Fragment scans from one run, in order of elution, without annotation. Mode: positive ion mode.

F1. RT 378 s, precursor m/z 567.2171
strong (>30%): 567.2212
medium (5-30%): 182.1604 195.0428 228.1127 233.1512 247.2017 269.9881 277.2052 279.2248 301.1117 307.1896 322.2065 335.2623 339.1754 347.1149 348.1091 356.2037 367.2862 445.1875 564.3168 564.4045 565.3348

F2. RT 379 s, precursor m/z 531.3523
strong (>30%): 125.1062 189.1141 191.1135 200.1009 223.1293 227.1282 241.1430 245.1358 246.1524 270.1616 324.1397 343.2471 359.2018 369.2289 387.2342 393.2077 513.3275 513.3391 514.3308 515.3447 529.3187 529.8280

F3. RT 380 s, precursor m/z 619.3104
strong (>30%): 619.3095
medium (5-30%): 89.0738 133.0838 135.0808 145.0944 202.1517 213.1098 243.1330 283.1107 291.2149 321.2298 338.2122 343.2188 359.2176 365.2304 439.3318 499.3598 535.7966 609.3392 617.3638 617.4274 617.5665

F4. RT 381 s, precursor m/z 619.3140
strong (>30%): 617.4107 619.3161
medium (5-30%): 97.0621 151.1107 189.1092 209.0647 209.1179 216.1291 225.9285 239.0973 243.1452 243.2073 305.1896 431.2785 437.2718 455.3194 457.3289 478.7865 500.3612 540.2398 604.8635 617.3712

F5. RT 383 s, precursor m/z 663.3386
strong (>30%): 661.4172 663.3352
medium (5-30%): 99.0377 135.0525 147.0869 163.1488 184.0717 221.1402 224.8665 231.1422 253.1450 256.1354 284.1107 319.2458 322.1595 365.1643 453.3274 475.3315 483.2840 532.2510 543.3843 661.4701

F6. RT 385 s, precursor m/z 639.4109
strong (>30%): 184.0716 639.4128
medium (5-30%): 159.1213 163.1138 185.0817 199.1137 227.1337 272.2348 322.1821 331.1624 341.2072 347.1592 397.1356 400.2571 427.2524 504.3228 513.2690 549.3928 553.3030 561.4109 623.4219 637.3864

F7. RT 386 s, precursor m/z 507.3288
strong (>30%): 507.3310
medium (5-30%): 102.0593 107.0850 110.9775 160.1364 176.1528 179.1069 264.1857 267.1655 279.1888 280.1712 288.2183 319.1082 327.0294 378.2215 427.1701 438.8977 463.2538 482.2691 487.1988 489.3242 505.2849

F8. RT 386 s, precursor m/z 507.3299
strong (>30%): 507.3308
medium (5-30%): 85.1024 159.1122 178.9894 187.0553 195.1125 199.0123 202.1684 203.1806 206.1721 211.1313 330.2022 371.1724 411.0741 423.1795 463.2873 469.3209 471.2383 474.4429 475.7625 488.3372 498.8229

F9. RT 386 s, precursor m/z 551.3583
strong (>30%): 551.3589
medium (5-30%): 95.0867 156.0772 171.0622 189.1091 199.1190 217.1667 233.1143 235.1321 241.1431 335.2515 339.2708 407.2030 409.2390 414.7687 424.9785 516.4062 535.3140 548.3842 549.2985 549.3465 549.3655

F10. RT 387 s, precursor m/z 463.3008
strong (>30%): 463.3056
medium (5-30%): 109.0993 111.1180 118.9666 119.0687 123.0389 125.0216 127.1123 163.1212 172.1187 179.0960 181.1272 260.0423 262.1049 345.0580 377.2045 415.2028 425.3357 431.2953 441.1613 446.2876 461.2910

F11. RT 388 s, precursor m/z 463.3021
strong (>30%): 463.3068
medium (5-30%): 117.0932 125.0574 125.1376 157.1066 162.0904 169.0161 177.1109 189.1094 199.0912 231.2036 234.1045 235.1324 283.1799 311.0100 318.7028 332.2723 397.2348 416.2673 426.3308 457.1660 461.2871

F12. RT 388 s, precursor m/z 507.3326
strong (>30%): 160.0508 189.1121 199.1390 223.1118 264.9340 333.1926 335.7627 355.2616 459.8397 505.3393 507.3346
medium (5-30%): 107.0891 167.1032 183.1432 209.0879 213.1127 227.1667 247.1020 331.1697 391.2167 427.1372 483.2945

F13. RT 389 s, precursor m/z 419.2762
strong (>30%): 419.2805
medium (5-30%): 85.1025 93.0760 99.1183 157.9815 163.0696 187.0909 197.0089 225.0944 252.9274 259.1346 265.1058 274.0945 299.0837 308.1962 339.0440 351.1633 365.2516 367.3365 401.2192 403.2748 411.2079

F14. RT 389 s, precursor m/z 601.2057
strong (>30%): 601.2077
medium (5-30%): 89.0596 134.0904 167.1131 171.0960 181.0387 193.1479 233.0786 235.2115 301.1775 381.0418 381.0941 382.0882 404.9356 409.2953 413.2006 415.2428 415.2884 443.2216 479.1683 567.3846 599.3538

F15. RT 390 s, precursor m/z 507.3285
strong (>30%): 505.3174 507.3357
medium (5-30%): 81.0352 89.0605 95.0808 98.1066 107.0683 133.0767 133.1042 139.1097 162.1028 175.1127 177.1133 201.1108 214.1077 233.1544 239.1473 267.2009 291.0887 302.1217 456.3523 490.3857

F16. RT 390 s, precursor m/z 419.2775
strong (>30%): 268.1556 364.2317 419.2776
medium (5-30%): 123.0101 169.0159 175.0231 181.1486 225.1149 227.1303 257.2942 270.1387 270.9150 283.1655 283.2191 308.2517 337.1210 358.2024 360.7359 363.2063 365.1554 410.2225 417.2790

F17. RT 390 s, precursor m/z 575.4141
strong (>30%): 575.4128
medium (5-30%): 121.1245 133.0813 149.0597 163.0770 207.0681 233.1787 249.1783 309.1649 313.1732 317.1718 333.1290 335.1859 349.2211 353.2108 367.2771 396.2425 525.2367 556.3596 573.3589 573.3925 573.4097

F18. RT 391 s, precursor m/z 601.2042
strong (>30%): 601.2028
medium (5-30%): 107.0867 161.1311 163.0828 189.1143 233.0768 238.2538 261.1092 293.1032 303.1815 324.3188 359.1486 377.2721 381.0945 382.0853 415.2520 427.1360 437.3417 451.7433 480.1820 599.3578 599.4446

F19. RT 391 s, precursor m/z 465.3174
strong (>30%): 155.1057 463.2968 465.3221
medium (5-30%): 87.0404 111.0800 119.0490 165.0905 177.1157 178.1136 197.0531 227.0970 234.1099 249.1372 259.0826 283.1785 284.1848 285.2399 331.2014 338.1525 395.3030 446.4048 447.6890

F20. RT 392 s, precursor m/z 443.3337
strong (>30%): 443.3369
medium (5-30%): 81.0298 121.0961 133.0859 133.1250 161.0751 163.0551 165.1572 177.1107 188.1545 240.1823 265.2498 266.1798 275.1977 287.1607 294.1855 340.7140 369.2239 380.2415 425.3296 437.2632 440.2584

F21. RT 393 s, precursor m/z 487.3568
strong (>30%): 123.1228 130.0615 141.1631 146.0962 147.0775 159.0846 163.1161 183.0971 217.1726 235.2176 252.1706 267.1489 279.1718 280.1476 288.1335 289.1671 311.2660 327.2668 453.8034 476.1970 485.2887 485.3844

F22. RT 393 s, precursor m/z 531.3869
strong (>30%): 529.3613 531.3887
medium (5-30%): 131.0741 133.0790 135.0389 152.1145 191.1824 193.0899 227.1334 235.1321 275.1270 278.1047 303.1958 311.2555 325.2380 373.2170 465.2055 475.3456 480.2559 492.2398 495.3686 497.3341

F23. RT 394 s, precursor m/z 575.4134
strong (>30%): 575.4097
medium (5-30%): 123.1093 133.0971 170.9603 227.1311 233.0658 259.0472 267.1093 284.0470 293.1371 307.1926 333.2302 363.2511 371.0315 379.2045 399.2443 446.1521 459.2788 515.4507 537.3770 573.3116 573.3641

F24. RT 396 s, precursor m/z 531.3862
strong (>30%): 531.3860
medium (5-30%): 86.0989 89.0564 105.0683 155.1153 167.1049 199.1465 205.1461 223.1108 249.1147 249.1537 265.1564 266.1659 367.2011 389.2242 395.7221 449.3076 498.3188 528.3019 528.3467 529.2947 529.3624

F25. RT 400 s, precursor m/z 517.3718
strong (>30%): 517.3680
medium (5-30%): 90.0590 105.0703 154.0927 159.1066 165.0492 184.0706 191.0331 199.0931 201.0932 211.0959 247.1290 249.1115 276.2106 297.2391 298.2391 321.1305 332.2199 407.0771 421.3500 422.1899 492.2558

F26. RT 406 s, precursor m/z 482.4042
strong (>30%): 89.0611 177.1101 221.1355 283.1708 465.3743 466.3801 482.3985
medium (5-30%): 123.0430 133.0835 156.9239 183.2099 227.2319 255.2342 276.2672 277.1782 309.2133 311.2527 326.2976 367.2092 407.2021 467.3490 467.4001

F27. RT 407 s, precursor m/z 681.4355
strong (>30%): 678.3539 679.3480 679.4081 681.4309
medium (5-30%): 99.0793 207.0676 221.1462 227.1629 273.1447 275.2024 305.2166 305.6761 331.1576 334.1541 351.2474 354.1388 355.2790 437.3413 493.3164 495.3322 679.4450 679.7184

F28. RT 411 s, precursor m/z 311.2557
strong (>30%): 311.2535
medium (5-30%): 98.0909 133.1112 219.8692 239.1435 278.8658 279.8777 293.2368 307.8918

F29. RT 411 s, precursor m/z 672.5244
strong (>30%): 655.5083 672.5245
medium (5-30%): 115.0740 115.1132 117.0958 118.1167 121.0501 123.0765 173.1517 175.1298 191.1632 219.1021 257.1602 277.1292 294.0934 433.2872 467.2741 557.3422 575.4295 645.2167 669.4484 670.4285

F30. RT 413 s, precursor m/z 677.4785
strong (>30%): 677.4796
medium (5-30%): 139.0367 149.0911 199.0709 227.1239 294.1439 303.2126 304.0836 320.2252 346.1792 355.2818 387.1140 417.3434 423.3166 451.3115 487.3511 506.3684 508.2106 552.3123 661.4375 675.3779 675.4890

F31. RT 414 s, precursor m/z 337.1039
strong (>30%): 337.1055
medium (5-30%): 137.0922 200.0725 217.0372 222.1395 252.0247 276.1018 277.2115 278.0775 291.2139 297.1400 316.1542 319.1961 322.1024 335.1525 335.1889

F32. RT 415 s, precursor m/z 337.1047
strong (>30%): 193.1199 337.1035
medium (5-30%): 124.0769 161.0066 189.0431 277.0757 278.1840 291.1937 292.2004 301.2497 319.0042

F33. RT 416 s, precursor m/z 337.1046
strong (>30%): 291.1963 337.1017
medium (5-30%): 99.1150 119.0859 131.1058 153.1229 154.0929 164.0531 181.1188 193.1203 194.1258 197.1145 203.0581 213.0625 217.1428 231.2179 260.1381 294.2019 321.1880 321.2762
weak (<5%): 258.2305

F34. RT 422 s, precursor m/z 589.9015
strong (>30%): 95.0479 105.0728 133.0851 134.0896 177.1373 178.1646 232.1310 243.1235 252.0791 261.1356 265.1738 298.3401 330.7311 337.1104 362.3040 377.2289 413.3225 419.2222 421.2378 483.2330 506.1669 581.8997

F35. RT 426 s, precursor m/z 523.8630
strong (>30%): 89.0616 114.1333 133.0863 134.0797 177.1141 197.2316 276.1509 286.2087 289.1270 299.1579 463.2556 481.2627 501.2257 515.3005 522.2289
medium (5-30%): 97.0989 173.1280 243.0230 305.1639 374.2524 499.7822 515.3412

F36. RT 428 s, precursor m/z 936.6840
strong (>30%): 109.0701 115.0674 125.0949 133.0839 193.0480 208.9606 454.2355 682.4266 716.4316 932.5045 933.5917 934.5273 936.6841
medium (5-30%): 177.1181 197.2236 203.1376 437.2167 457.3604 503.2396 679.3917 737.3170 812.5231

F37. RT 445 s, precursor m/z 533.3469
strong (>30%): 101.0611 530.8785 533.3441
medium (5-30%): 89.0619 91.0708 99.0492 101.0992 107.0636 118.0922 144.0947 177.1159 213.1286 222.1386 232.0657 254.1439 325.2684 344.9451 410.2968 511.2931 522.3714 525.3478 531.3690

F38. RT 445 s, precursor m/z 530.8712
strong (>30%): 119.0876 173.1618 179.1109 215.1364 221.1365 249.1266 265.1687 276.1570 321.2118 327.2829 333.2062 377.2202 396.2403 417.9726 419.2479 453.7286 468.7877 473.3564 493.3156 511.3246 522.8677 526.2885

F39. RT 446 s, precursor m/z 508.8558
strong (>30%): 89.0553 117.0911 177.1082 193.1195 203.1769 210.1189 215.0929 217.1041 221.1339 283.1777 289.1608 314.1630 337.2440 344.3108 351.6989 364.9451 425.3216 442.2309 481.2581 493.4048 498.3690 501.3548

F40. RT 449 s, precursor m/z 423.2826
strong (>30%): 89.0592 423.2854
medium (5-30%): 127.0693 132.9478 133.0775 144.0737 179.1169 189.0402 228.1906 233.1782 281.0877 285.2733 307.0041 340.2870 385.3174 393.8114 405.3536 407.2906 412.7910 413.2119 421.2120 421.7691

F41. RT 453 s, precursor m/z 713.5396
strong (>30%): 89.0515 125.1255 133.0857 177.1096 185.1212 239.1528 308.1611 384.2951 403.7587 503.3141 713.5399
medium (5-30%): 89.0850 131.0264 132.0725 179.1868 207.0941 211.2415 299.2937 441.2287 516.2709 669.5195 711.9788

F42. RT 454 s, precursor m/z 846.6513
strong (>30%): 846.6501
medium (5-30%): 115.1119 116.1173 173.1535 231.1944 249.2036 307.2501
weak (<5%): 98.0672 115.0806 117.0959 135.1408 157.1239 160.1413 161.1459 292.2179 337.0993 417.2589 464.3684 547.4614 829.6151 830.6799 835.5223

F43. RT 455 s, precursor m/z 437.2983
strong (>30%): 437.3005
medium (5-30%): 93.0702 115.1096 193.1425 231.1942 233.0329 234.2261 268.1884 275.1700 277.0099 280.2710 289.2400 324.2619 347.2739 360.1161 365.1371 388.2441 399.3329 405.0760 409.1223

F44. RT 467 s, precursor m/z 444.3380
strong (>30%): 117.0892 173.1531 175.1321 414.7711
medium (5-30%): 95.0145 97.1009 99.0791 101.0935 115.0807 115.1104 123.0406 163.1358 174.1541 176.1783 219.0127 231.1993 233.1443 307.2094 349.2561 359.2911 385.3480 407.2921

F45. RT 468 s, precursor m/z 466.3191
strong (>30%): 466.3197
medium (5-30%): 115.1118 117.0919 173.1524 214.1521 231.1950
weak (<5%): 81.0208 85.0895 99.0814 116.1128 174.1557 175.1310 233.1907 243.1682 244.1613 254.0460 301.2152 307.2597 330.1983 429.2693 435.0584 447.2863

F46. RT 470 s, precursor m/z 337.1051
strong (>30%): 337.1061
medium (5-30%): 177.1606 218.8864 291.8326 303.1881 309.0031 309.9035 316.1327 318.0939 319.0464 319.0785 335.1486 335.1851 335.2179
weak (<5%): 161.8870

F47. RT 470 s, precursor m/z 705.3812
strong (>30%): 585.4345 705.3800
medium (5-30%): 155.1080 162.9072 177.1102 218.0210 241.1240 243.1196 246.1409 261.1669 281.1110 287.1431 289.8695 301.1768 310.3138 329.1998 461.2781 475.3444 603.4471 612.3096 702.4490 703.4385

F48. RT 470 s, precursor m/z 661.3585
strong (>30%): 661.3558
medium (5-30%): 115.0395 117.0919 133.0810 143.1096 175.1254 233.1417 233.1721 234.1889 307.0459 307.1506 309.1222 310.2191 318.2466 441.2941 468.2849 541.4009 542.3542 543.4089 554.1996 557.4063 639.7531

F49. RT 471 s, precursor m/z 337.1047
strong (>30%): 337.1050
medium (5-30%): 215.0151 231.1277 293.9465 312.8810 320.1903

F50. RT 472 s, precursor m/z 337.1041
strong (>30%): 337.1068
medium (5-30%): 107.0995 139.0561 161.1665 173.0454 237.2170 262.1314 265.2197 267.1171 301.0160 333.4136 334.9244

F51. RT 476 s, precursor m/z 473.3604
strong (>30%): 115.0770 115.1127 117.0914 173.1551 175.1341 233.1751
medium (5-30%): 108.0847 111.0677 116.1147 157.0766 159.1400 173.1236 176.1315 249.0560 285.8194 291.2171 309.2166 350.2584 367.2676 425.3197 465.3391 471.3567

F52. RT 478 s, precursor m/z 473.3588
strong (>30%): 115.1118 117.0913 173.1542 175.1321 233.1740 291.2207
medium (5-30%): 83.0843 99.0836 101.0983 115.0712 116.1147 118.0949 118.9554 135.1027 174.1554 176.1389 234.1782 251.1814 309.2286 349.2567 363.1674 364.1890

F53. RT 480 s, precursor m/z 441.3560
strong (>30%): 441.3531
medium (5-30%): 162.9000 239.2296 279.2349 283.8999 302.8248 313.2085 328.1175 380.3308 381.2168 404.9356 425.3029 438.4967 439.8447

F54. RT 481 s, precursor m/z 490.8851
strong (>30%): 115.1131 173.1543 231.1881 233.1696 289.2393
medium (5-30%): 81.0334 99.0894 172.9898 174.1598 175.1285 183.0990 225.1538 232.2066 290.1618 307.0885 313.2155 330.7453 370.2425 429.2855 446.3254 485.3492 487.3434

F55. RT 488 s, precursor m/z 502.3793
strong (>30%): 115.1124 117.0919 173.1535 175.1341 233.1762
medium (5-30%): 99.0809 101.0962 115.0769 116.1156 118.0960 174.1549 176.1294 231.1972 234.1771 291.2161 349.2637 484.3676
weak (<5%): 77.0554 135.1020 177.1453 231.1734 235.1792

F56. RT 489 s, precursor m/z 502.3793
strong (>30%): 115.1127 117.0907 173.1531 175.1329
medium (5-30%): 101.0947 115.0754 116.1166 118.0945 135.1013 157.1201 174.1559 176.1355 231.1939 233.1736 234.1766 291.2152 309.2188
weak (<5%): 115.0546 166.1259 407.2986 465.3443 483.3546

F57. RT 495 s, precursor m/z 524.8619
strong (>30%): 115.1126 173.1535 523.3501 524.8591
medium (5-30%): 81.0329 101.0899 101.1039 117.0953 190.9047 200.1013 217.1582 231.1915 233.1700 389.2537 427.2937 429.2816 430.3289 432.7159 504.2201 522.3989 522.5979 523.3108

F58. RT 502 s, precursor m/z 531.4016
strong (>30%): 115.1116 117.0915 173.1542 175.1328 233.1750
medium (5-30%): 87.0445 97.0653 99.0801 101.0962 115.0758 116.1150 118.0954 135.1022 157.1221 159.1377 174.1555 176.1362 234.1786 291.2174 309.2256 349.2556 407.3004

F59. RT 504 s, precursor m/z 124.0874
strong (>30%): 124.0875
medium (5-30%): 123.0874 124.0348

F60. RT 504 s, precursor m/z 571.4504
strong (>30%): 115.1090 117.0916 571.4509
medium (5-30%): 99.0815 115.0688 115.0931 116.1188 135.1036 175.1347 214.1513 231.1940 233.1714 291.2224 301.2326 313.1519 349.2432 367.4464 369.2581 544.9103 554.2006 560.8504 569.3963

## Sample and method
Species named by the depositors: Homo sapiens
Acquired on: maXis
This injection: method: reverse phase C18, positive ESI, Maxis Impact II; material: shirt swab; time: Week 8
Title: Lululemon clothes study
